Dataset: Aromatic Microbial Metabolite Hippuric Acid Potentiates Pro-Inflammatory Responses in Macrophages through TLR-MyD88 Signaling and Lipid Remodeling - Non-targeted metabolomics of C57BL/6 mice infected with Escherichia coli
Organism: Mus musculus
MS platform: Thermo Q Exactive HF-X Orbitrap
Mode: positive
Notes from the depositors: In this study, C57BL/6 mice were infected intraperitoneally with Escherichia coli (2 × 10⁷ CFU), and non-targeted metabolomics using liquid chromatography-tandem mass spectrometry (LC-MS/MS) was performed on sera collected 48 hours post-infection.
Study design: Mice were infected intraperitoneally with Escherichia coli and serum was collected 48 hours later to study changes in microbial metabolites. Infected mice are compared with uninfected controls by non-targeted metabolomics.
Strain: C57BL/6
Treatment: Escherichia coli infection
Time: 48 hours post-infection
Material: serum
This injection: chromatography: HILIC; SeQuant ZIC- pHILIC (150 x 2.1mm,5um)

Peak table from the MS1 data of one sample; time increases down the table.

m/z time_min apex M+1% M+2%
196.0642 7.29 4.7e5 - -
356.2188 7.29 4.1e5 - -
70.0654 7.30 4.2e6 - -
160.0973 7.30 3.3e6 9 -
418.1576 7.30 1.8e6 - -
212.0907 7.30 1.4e6 - -
173.0926 7.30 1.1e6 - -
140.0686 7.30 9.5e5 - -
213.0927 7.30 6.7e5 - -
95.0858 7.30 4.1e5 - -
55.0546 7.30 3.4e5 - -
240.1097 7.32 2.4e6 - -
276.1270 7.32 9.8e5 - -
134.1179 7.32 5.2e5 - -
318.9393 7.34 3.1e5 - -
250.1403 7.36 5.6e6 7 -
164.0744 7.36 2.6e6 - -
147.0479 7.36 1.6e6 - -
116.0479 7.36 1.4e6 - -
236.1246 7.36 9.5e5 - -
302.1604 7.36 7.7e5 - -
256.1543 7.36 5.6e5 - -
124.0889 7.36 5.0e5 - -
71.0687 7.36 3.8e5 - -
111.0444 7.36 2.8e5 - -
156.0773 7.36 2.7e5 - -
134.0582 7.38 3.2e6 - -
155.0431 7.38 2.3e6 - -
72.0447 7.38 1.7e6 - -
327.1591 7.38 1.5e6 18 -
116.0670 7.38 1.0e6 - -
87.0556 7.38 8.8e5 - -
121.0877 7.38 8.8e5 - -
98.0240 7.38 7.1e5 - -
111.0556 7.38 7.0e5 - -
198.0895 7.38 6.9e5 - -
127.1121 7.38 2.9e5 - -
212.1063 7.38 2.7e5 - -
254.1385 7.40 2.7e6 - -
117.0679 7.40 1.8e6 - -
183.0440 7.40 5.2e5 - -
333.1730 7.40 4.6e5 - -
113.0350 7.40 4.0e5 - -
73.0397 7.40 3.9e5 - -
203.1397 7.42 8.2e5 - -
262.1292 7.42 6.1e5 - -
282.1470 7.42 3.5e5 - -
75.0759 7.44 2.6e6 - -
231.1345 7.44 9.0e5 - -
194.0486 7.44 5.5e5 - -
222.1129 7.44 5.0e5 - -
163.0758 7.44 3.2e5 - -
121.0815 7.45 5.2e6 - -
719.0594 7.45 9.0e5 - -
157.0977 7.45 6.8e5 - -
237.1484 7.45 5.9e5 - -
124.0890 7.45 4.9e5 - -
288.1447 7.45 4.5e5 - -
116.4354 7.45 3.6e5 - -
162.1129 7.47 4.3e6 - -
98.0604 7.47 3.0e5 - -
122.0898 7.47 2.8e5 - -
212.0900 7.49 8.5e5 - -
707.0770 7.49 4.4e5 - -
116.0810 7.51 2.0e6 - -
153.0411 7.53 2.6e6 - -
285.0834 7.53 1.9e6 15 -
717.0623 7.53 1.9e6 - -
190.1443 7.53 6.7e5 - -
155.0108 7.53 5.0e5 - -
181.0381 7.53 2.8e5 - -
713.0684 7.55 4.2e6 10 80
711.0713 7.55 3.7e6 12 -
709.0743 7.55 1.8e6 - -
179.0410 7.55 5.7e5 - -
540.2733 7.55 5.3e5 74 -
116.0822 7.55 4.9e5 - -
170.0929 7.57 5.6e6 - -
340.0479 7.57 6.1e5 - -
285.0476 7.57 5.9e5 - -
132.0659 7.57 3.9e5 - -
343.1617 7.57 3.7e5 - -
283.0505 7.57 3.6e5 - -
146.0816 7.58 5.8e6 6 -
338.0507 7.58 8.9e5 - -
100.0760 7.58 8.7e5 - -
177.0440 7.58 7.5e5 - -
287.0445 7.58 4.5e5 - -
336.0537 7.58 3.6e5 - -
721.0564 7.58 3.0e5 - -
193.9984 7.60 3.9e5 - -
279.1016 7.62 5.5e5 - -
213.0163 7.62 3.4e5 - -
146.0816 7.64 5.1e6 - -
313.9839 7.64 6.5e5 - -
127.0394 7.64 3.2e5 - -
97.0287 7.64 2.6e5 - -
162.1080 7.66 3.7e6 11 -
59.0607 7.66 2.8e6 - -
162.1070 7.66 1.9e6 - -
126.1030 7.66 5.0e5 - -
239.0658 7.66 4.9e5 - -
332.1710 7.66 4.5e5 - -
329.0057 7.66 4.5e5 - -
244.1186 7.66 4.3e5 - -
232.1186 7.66 4.2e5 - -
84.0447 7.66 3.6e5 - -
171.0901 7.66 3.4e5 - -
147.0769 7.66 3.3e5 - -
168.0694 7.66 2.9e5 - -
102.0553 7.66 2.8e5 - -
257.1614 7.68 1.6e6 27 -
191.0181 7.68 1.5e6 - -
84.0811 7.68 1.2e6 - -
230.1029 7.68 1.0e6 - -
198.0978 7.68 7.4e5 - -
162.7147 7.68 7.1e5 - -
186.0627 7.68 7.0e5 - -
192.0508 7.68 6.9e5 - -
161.5143 7.68 5.6e5 - -
126.0917 7.68 5.3e5 - -
128.0710 7.68 4.6e5 - -
171.8224 7.68 4.4e5 - -
102.1281 7.68 4.3e5 - -
125.0714 7.68 2.9e5 - -
162.1290 7.70 2.8e6 - -
162.0954 7.70 1.0e6 - -
210.0621 7.70 8.9e5 - -
170.0332 7.70 6.9e5 - -
332.1457 7.70 6.4e5 - -
226.1079 7.70 5.2e5 - -
338.3423 7.70 4.8e5 - -
79.0215 7.70 3.5e5 - -
337.0645 7.72 2.4e6 - -
162.1243 7.72 1.7e6 - -
171.1870 7.72 1.6e6 - -
192.0661 7.72 1.6e6 - -
85.0287 7.72 1.1e6 - -
162.1213 7.72 1.1e6 - -
171.1829 7.72 9.7e5 - -
162.0996 7.72 7.8e5 - -
378.1401 7.72 5.6e5 - -
59.0731 7.72 5.5e5 - -
146.0605 7.72 5.3e5 - -
280.1630 7.72 5.1e5 - -
256.1661 7.72 4.9e5 - -
196.1267 7.72 4.1e5 - -
170.0396 7.73 2.2e6 - -
191.0582 7.73 7.9e5 - -
161.5142 7.73 4.3e5 - -
59.0725 7.73 2.9e5 - -
224.1287 7.75 4.3e6 - -
163.1100 7.75 3.6e6 12 -
247.1294 7.75 2.9e6 - -
172.0972 7.75 4.0e5 - -
60.0811 7.75 4.0e5 - -
313.1765 7.75 3.8e5 - -
170.1632 7.77 5.8e6 - -
103.0393 7.77 3.1e6 - -
172.1666 7.77 3.1e6 - -
102.0917 7.77 2.9e6 - -
58.0653 7.77 1.9e6 - -
334.1867 7.77 1.7e6 - -
111.1482 7.77 1.6e6 - -
173.0814 7.77 9.5e5 - -
58.0646 7.77 9.3e5 - -
64.1029 7.77 7.7e5 - -
64.1024 7.77 3.8e5 - -
68.1295 7.77 3.3e5 - -
160.1172 7.79 7.3e5 - -
193.1341 7.79 6.9e5 - -
160.1216 7.79 3.6e5 - -
171.1654 7.81 4.5e6 - -
160.1296 7.81 2.1e6 - -
171.1878 7.81 1.4e6 - -
247.0582 7.81 1.4e6 - -
212.0897 7.81 1.2e6 - -
162.1035 7.81 1.1e6 - -
162.1216 7.81 1.1e6 - -
161.1309 7.81 1.0e6 - -
127.0759 7.81 8.7e5 - -
275.1356 7.81 7.8e5 - -
155.1071 7.81 5.6e5 - -
327.0089 7.81 5.4e5 - -
209.1906 7.81 4.5e5 - -
182.1018 7.81 3.6e5 - -
89.0794 7.81 3.3e5 - -
171.1660 7.83 3.5e6 - -
162.0967 7.83 2.4e6 - -
419.1610 7.83 1.7e6 - -
101.0601 7.83 1.7e6 - -
182.0768 7.83 1.3e6 - -
213.0927 7.83 5.9e5 - -
225.1321 7.83 5.9e5 - -
103.0546 7.83 5.1e5 - -
214.1025 7.83 4.7e5 - -
445.1208 7.83 3.5e5 - -
91.0545 7.85 5.0e6 - -
121.0652 7.85 1.2e6 - -
363.1558 7.85 1.2e6 - -
118.0655 7.85 1.1e6 - -
373.1831 7.85 6.8e5 - -
536.1662 7.85 4.7e5 - -
174.0854 7.87 5.9e6 - -
166.0537 7.87 5.8e6 - -
119.0496 7.87 5.7e6 11 -
147.0445 7.87 5.3e6 10 -
161.0926 7.87 4.2e6 - -
130.0680 7.87 2.9e6 - -
95.0495 7.87 2.5e6 - -
90.0917 7.87 1.4e6 - -
156.0748 7.87 1.2e6 - -
204.0637 7.87 9.2e5 - -
403.1969 7.87 3.3e5 - -
276.1448 7.88 3.4e6 10 -
191.1056 7.88 3.3e6 - -
194.1181 7.88 2.0e6 - -
127.0764 7.88 1.3e6 - -
98.0781 7.88 8.2e5 - -
137.0602 7.88 7.1e5 - -
101.0697 7.88 5.4e5 - -
260.0592 7.88 4.5e5 - -
223.1083 7.88 3.5e5 - -
264.0907 7.88 3.3e5 - -
59.0608 7.90 2.9e6 - -
393.1699 7.90 1.3e6 - -
183.0789 7.90 6.4e5 - -
134.0816 7.90 4.3e5 - -
182.0620 7.90 3.6e5 - -
144.0967 7.90 3.4e5 - -
143.0820 7.90 2.9e5 - -
378.9063 7.90 2.8e5 - -
190.1079 7.92 4.0e6 12 -
212.0901 7.92 1.9e6 - -
182.0775 7.92 1.4e6 - -
182.0879 7.92 6.1e5 - -
182.0735 7.92 3.4e5 - -
203.1032 7.92 3.4e5 - -
111.0444 7.92 3.4e5 - -
280.2641 7.92 3.4e5 - -
155.0707 7.92 3.3e5 - -
203.0158 7.92 3.1e5 - -
383.2184 7.92 2.7e5 - -
114.0917 7.94 4.1e6 - -
144.1024 7.94 2.5e6 - -
177.0551 7.94 8.5e5 - -
276.1964 7.94 6.4e5 - -
112.0873 7.94 5.5e5 - -
212.1204 7.94 4.8e5 - -
339.0780 7.94 4.6e5 - -
225.0876 7.94 4.4e5 - -
143.1071 7.94 3.4e5 - -
188.0358 7.94 2.7e5 - -
181.0338 7.96 4.6e6 - -
151.0970 7.96 3.8e6 - -
274.1113 7.96 1.6e6 - -
172.0676 7.96 1.2e6 - -
220.0823 7.96 7.7e5 - -
208.0644 7.96 5.7e5 - -
260.0747 7.96 3.8e5 - -
340.1260 7.96 3.1e5 - -
228.1964 7.96 3.0e5 - -
275.1244 7.96 2.9e5 - -
392.1217 7.96 2.8e5 - -
144.9826 7.98 4.4e6 - -
262.1292 7.98 4.4e6 12 -
141.1139 7.98 3.8e6 7 -
159.0518 7.98 2.6e6 - -
111.0669 7.98 3.1e5 - -
88.0760 8.00 4.2e6 - -
217.1076 8.00 2.3e6 - -
172.1336 8.00 2.1e6 - -
95.0607 8.00 4.5e5 - -
329.0058 8.00 3.4e5 - -
161.0966 8.00 3.2e5 - -
198.0977 8.02 3.5e6 - -
282.1202 8.02 2.6e6 12 -
86.0603 8.02 2.1e6 - -
250.0516 8.02 7.4e5 - -
104.0685 8.02 4.8e5 - -
276.1195 8.02 4.1e5 - -
127.0506 8.02 3.3e5 - -
400.9993 8.02 3.1e5 - -
150.0779 8.02 3.1e5 - -
102.0665 8.02 2.7e5 - -
114.0917 8.03 4.6e6 - -
259.0930 8.03 2.7e6 12 -
129.0662 8.03 1.1e6 - -
104.0728 8.03 7.9e5 - -
104.0621 8.03 3.6e5 - -
173.1654 8.03 3.0e5 - -
160.0974 8.03 2.7e5 - -
149.0238 8.05 6.4e6 - -
58.0655 8.05 4.1e6 5 -
334.1403 8.05 3.2e6 18 -
219.0481 8.05 7.4e5 - -
246.1454 8.05 2.8e5 - -
205.0689 8.07 2.0e6 - -
300.6773 8.07 7.5e5 - -
183.0869 8.07 6.0e5 - -
158.0816 8.07 4.0e5 - -
190.1191 8.07 3.6e5 - -
229.1189 8.09 5.9e6 10 -
144.9826 8.09 5.1e6 6 45
151.0969 8.09 3.8e6 - -
248.1134 8.09 2.2e6 10 -
85.0287 8.09 1.4e6 - -
315.1590 8.09 1.4e6 14 -
112.0760 8.09 7.7e5 - -
333.1695 8.09 6.2e5 - -
176.1053 8.09 5.3e5 - -
423.1837 8.09 2.9e5 - -
197.0902 8.11 6.2e5 - -
342.2030 8.11 4.1e5 - -
105.0680 8.11 3.8e5 - -
212.1221 8.11 3.8e5 - -
252.1083 8.11 2.8e5 - -
59.0607 8.13 2.9e6 - -
284.1345 8.13 1.8e6 11 -
286.1403 8.13 1.6e6 17 -
365.1748 8.13 4.9e5 - -
118.1230 8.13 4.6e5 - -
162.0767 8.15 1.7e6 - -
202.0690 8.15 5.8e5 - -
391.9613 8.15 3.0e5 - -
236.0735 8.15 2.8e5 - -
274.1880 8.17 4.1e5 - -
132.0659 8.18 1.0e6 - -
274.0928 8.18 9.0e5 - -
322.1073 8.18 6.4e5 - -
332.0958 8.18 6.2e5 - -
292.1033 8.18 4.3e5 - -
414.1413 8.18 3.9e5 - -
163.0606 8.20 1.2e6 - -
310.1139 8.20 1.1e6 16 -
208.0645 8.20 1.0e6 - -
233.0639 8.20 3.0e5 - -
149.0602 8.22 3.1e5 - -
182.0818 8.24 5.1e6 - -
133.0612 8.24 4.7e6 - -
151.0970 8.24 4.3e6 - -
195.1233 8.24 3.9e6 - -
122.0847 8.24 3.6e6 - -
132.1023 8.24 2.1e6 - -
176.1287 8.24 1.7e6 - -
166.0868 8.24 1.5e6 - -
146.1180 8.24 1.1e6 - -
156.9911 8.24 1.1e6 - -
150.0588 8.24 9.3e5 - -
114.0667 8.24 8.7e5 - -
117.0744 8.24 7.9e5 - -
123.0407 8.24 5.7e5 - -
86.0967 8.24 4.6e5 - -
120.0812 8.24 4.4e5 - -
158.9867 8.24 4.0e5 - -
164.0674 8.24 3.4e5 - -
124.1005 8.24 3.1e5 - -
282.0997 8.26 3.7e5 - -
114.0917 8.28 3.7e6 - -
299.1357 8.28 7.7e5 14 -
144.9826 8.30 5.2e6 - -
90.0553 8.30 1.8e6 - -
64.0161 8.30 6.2e5 - -
385.0044 8.32 4.4e5 - -
234.0777 8.34 5.5e6 8 -
59.0608 8.34 2.5e6 - -
380.0490 8.34 6.0e5 - -
176.0923 8.34 4.8e5 - -
120.0659 8.36 6.3e6 - -
306.1554 8.36 5.4e6 14 -
385.1296 8.36 1.4e6 13 -
63.0912 8.36 1.2e6 - -
199.2008 8.36 9.4e5 12 -
505.2264 8.36 6.3e5 16 -
149.0238 8.37 6.2e6 - -
302.0716 8.37 5.3e6 - -
276.0752 8.37 8.1e5 - -
312.1172 8.37 5.5e5 - -
291.1325 8.37 3.6e5 - -
383.1168 8.39 3.5e6 15 -
244.0798 8.39 2.9e6 - -
307.0269 8.39 2.1e6 9 -
233.1138 8.39 2.0e6 9 -
301.0752 8.39 1.2e6 - -
281.0306 8.39 6.9e5 - -
215.1031 8.39 6.0e5 - -
263.0743 8.39 4.3e5 - -
418.1941 8.39 4.3e5 - -
50.7626 8.39 3.1e5 - -
303.0708 8.39 2.7e5 - -
386.1470 8.41 6.7e6 - -
102.0553 8.41 5.9e6 - -
385.1507 8.41 1.5e6 - -
219.0272 8.41 1.4e6 7 -
212.0900 8.41 1.3e6 - -
350.1816 8.41 1.1e6 17 -
390.1062 8.41 1.1e6 - -
134.0816 8.41 6.9e5 - -
212.1046 8.41 6.8e5 - -
444.1527 8.41 5.7e5 - -
